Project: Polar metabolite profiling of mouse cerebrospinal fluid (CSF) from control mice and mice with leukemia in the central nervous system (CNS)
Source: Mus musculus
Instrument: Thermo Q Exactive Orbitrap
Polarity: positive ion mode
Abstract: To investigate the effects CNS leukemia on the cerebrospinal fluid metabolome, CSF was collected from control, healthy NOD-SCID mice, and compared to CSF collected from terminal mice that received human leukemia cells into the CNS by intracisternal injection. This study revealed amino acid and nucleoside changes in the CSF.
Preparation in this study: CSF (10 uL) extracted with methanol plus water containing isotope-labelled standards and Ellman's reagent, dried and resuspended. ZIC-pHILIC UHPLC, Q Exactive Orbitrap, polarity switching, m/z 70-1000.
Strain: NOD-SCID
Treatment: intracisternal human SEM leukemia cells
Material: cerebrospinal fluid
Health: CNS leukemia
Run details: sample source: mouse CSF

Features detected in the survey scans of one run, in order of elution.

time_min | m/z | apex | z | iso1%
8.60 | 168.065 | 2.2e6 | - | -
8.60 | 244.081 | 2.0e6 | - | -
8.60 | 245.076 | 1.9e6 | - | -
8.60 | 276.107 | 1.4e6 | - | -
8.60 | 319.113 | 1.2e6 | - | -
8.60 | 118.050 | 1.2e6 | - | -
8.60 | 364.123 | 1.1e6 | - | -
8.60 | 166.097 | 1.1e6 | - | -
8.60 | 150.055 | 1.1e6 | - | -
8.60 | 261.071 | 8.4e5 | - | -
8.60 | 276.090 | 7.9e5 | - | -
8.60 | 394.133 | 7.8e5 | - | -
8.60 | 297.097 | 7.0e5 | - | -
8.60 | 255.060 | 5.7e5 | - | -
8.60 | 165.059 | 5.1e5 | - | -
8.60 | 170.081 | 4.8e5 | - | -
8.60 | 357.139 | 4.7e5 | - | -
8.60 | 375.102 | 4.7e5 | - | -
8.63 | 183.076 | 2.2e6 | - | -
8.63 | 326.088 | 1.9e6 | - | -
8.63 | 239.066 | 1.4e6 | - | -
8.63 | 223.092 | 1.2e6 | - | -
8.63 | 188.055 | 1.2e6 | - | -
8.63 | 187.107 | 1.1e6 | - | -
8.63 | 270.108 | 9.2e5 | - | -
8.63 | 165.066 | 9.0e5 | - | -
8.63 | 166.050 | 8.6e5 | - | -
8.63 | 204.050 | 8.0e5 | - | -
8.63 | 87.044 | 7.5e5 | - | -
8.63 | 404.117 | 7.3e5 | - | -
8.63 | 287.075 | 7.1e5 | - | -
8.63 | 208.108 | 5.9e5 | - | -
8.63 | 193.090 | 5.3e5 | - | -
8.63 | 140.070 | 4.8e5 | - | -
8.63 | 307.113 | 4.6e5 | - | -
8.63 | 372.091 | 4.5e5 | - | -
8.66 | 103.058 | 2.0e6 | - | -
8.66 | 407.081 | 1.7e6 | - | -
8.66 | 334.112 | 1.7e6 | - | -
8.66 | 319.076 | 1.5e6 | - | -
8.66 | 205.118 | 1.5e6 | - | -
8.66 | 207.097 | 1.3e6 | - | -
8.66 | 294.117 | 1.3e6 | - | -
8.66 | 346.124 | 1.2e6 | - | -
8.66 | 318.081 | 1.2e6 | - | -
8.66 | 246.060 | 1.1e6 | - | -
8.66 | 272.087 | 9.7e5 | - | -
8.66 | 329.097 | 8.4e5 | - | -
8.66 | 349.076 | 8.1e5 | - | -
8.66 | 244.092 | 6.2e5 | - | -
8.66 | 338.097 | 5.7e5 | - | -
8.66 | 312.128 | 5.6e5 | - | -
8.66 | 357.080 | 5.2e5 | - | -
8.66 | 337.123 | 4.6e5 | - | -
8.68 | 131.118 | 1.7e6 | - | -
8.68 | 304.102 | 1.6e6 | - | -
8.68 | 380.118 | 1.4e6 | - | -
8.68 | 278.124 | 1.1e6 | - | -
8.68 | 342.119 | 1.1e6 | - | -
8.68 | 338.107 | 1.0e6 | - | -
8.68 | 175.071 | 9.8e5 | - | -
8.68 | 333.092 | 6.1e5 | - | -
8.68 | 292.066 | 6.0e5 | - | -
8.68 | 330.128 | 5.8e5 | - | -
8.68 | 234.077 | 5.7e5 | - | -
8.68 | 361.075 | 5.5e5 | - | -
8.68 | 514.139 | 5.2e5 | - | -
8.68 | 405.113 | 4.9e5 | - | -
8.68 | 246.108 | 4.3e5 | - | -
8.68 | 424.144 | 3.8e5 | - | -
8.71 | 218.065 | 2.1e6 | - | -
8.71 | 256.081 | 2.0e6 | - | -
8.71 | 174.039 | 1.6e6 | - | -
8.71 | 392.118 | 1.6e6 | - | -
8.71 | 324.091 | 1.4e6 | - | -
8.71 | 324.128 | 1.4e6 | - | -
8.71 | 352.123 | 1.3e6 | - | -
8.71 | 114.091 | 1.2e6 | - | -
8.71 | 227.066 | 1.2e6 | - | -
8.71 | 314.085 | 1.2e6 | - | -
8.71 | 306.081 | 1.2e6 | - | -
8.71 | 85.028 | 1.0e6 | - | -
8.71 | 317.097 | 1.0e6 | - | -
8.71 | 258.059 | 1.0e6 | - | -
8.71 | 352.086 | 9.9e5 | - | -
8.71 | 136.060 | 9.6e5 | - | -
8.71 | 328.113 | 9.0e5 | - | -
8.71 | 346.112 | 8.7e5 | - | -
8.71 | 291.082 | 6.9e5 | - | -
8.71 | 344.097 | 6.8e5 | - | -
8.71 | 185.044 | 6.6e5 | - | -
8.71 | 347.107 | 6.1e5 | - | -
8.71 | 382.134 | 6.0e5 | - | -
8.71 | 128.070 | 6.0e5 | - | -
8.71 | 121.076 | 5.9e5 | - | -
8.71 | 228.050 | 5.7e5 | - | -
8.71 | 305.086 | 5.6e5 | - | -
8.71 | 210.060 | 5.3e5 | - | -
8.71 | 195.061 | 5.2e5 | - | -
8.71 | 379.134 | 4.8e5 | - | -
